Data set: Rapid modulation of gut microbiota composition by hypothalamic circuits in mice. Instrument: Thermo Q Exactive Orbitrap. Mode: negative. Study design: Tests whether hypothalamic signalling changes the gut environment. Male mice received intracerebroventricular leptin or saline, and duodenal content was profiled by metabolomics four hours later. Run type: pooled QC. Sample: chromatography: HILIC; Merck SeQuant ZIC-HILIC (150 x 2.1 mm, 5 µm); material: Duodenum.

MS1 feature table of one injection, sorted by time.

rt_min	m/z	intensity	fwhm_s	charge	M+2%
28.47	219.8459	1.4e5	128	-	-
28.47	165.8377	8.2e4	157	-	-
28.47	224.8276	5.5e4	80	-	-
28.47	183.8493	4.1e4	45	-	-
28.47	260.8156	3.9e4	83	-	-
28.47	145.0631	3.8e4	87	-	-
28.47	336.8157	3.6e4	45	-	-
28.47	144.0314	3.3e4	35	-	-
28.52	166.8340	2.8e5	208	-	-
28.52	453.2856	4.9e4	163	-	-
28.52	173.0830	3.4e4	13	-	-
28.52	210.8431	2.6e4	51	-	-
28.57	91.0280	2.6e5	45	-	-
28.57	136.9110	1.4e5	131	-	-
28.57	146.9728	7.2e4	29	-	-
28.57	193.0363	4.8e4	138	-	-
28.57	110.0261	3.7e4	45	-	-
28.57	192.0344	3.4e4	71	-	-
28.63	168.8329	3.0e4	19	-	-
28.68	191.9295	3.6e4	23	-	-
28.73	172.8688	1.9e5	199	-	-
28.73	220.8735	1.1e5	160	-	-
28.73	262.9374	4.2e4	103	-	-
28.79	258.8187	1.1e5	115	-	-
28.79	183.0572	5.5e4	67	-	-
28.79	178.9213	4.4e4	119	-	-
28.79	280.8539	4.3e4	154	-	-
28.79	177.9138	3.7e4	119	-	-
28.79	171.8720	3.0e4	26	-	-
28.84	180.9006	3.3e5	221	-	-
28.84	160.8362	7.3e4	167	-	-
28.84	140.0114	5.5e4	74	-	-
28.84	278.8571	5.3e4	141	-	-
28.84	229.9374	4.4e4	55	-	-
28.84	209.0672	4.0e4	119	-	-
28.84	102.9497	4.0e4	74	-	-
28.84	202.9297	3.9e4	48	-	-
28.84	121.0420	3.5e4	32	-	-
28.84	178.0270	3.0e4	23	-	-
28.89	256.8218	1.1e5	119	-	-
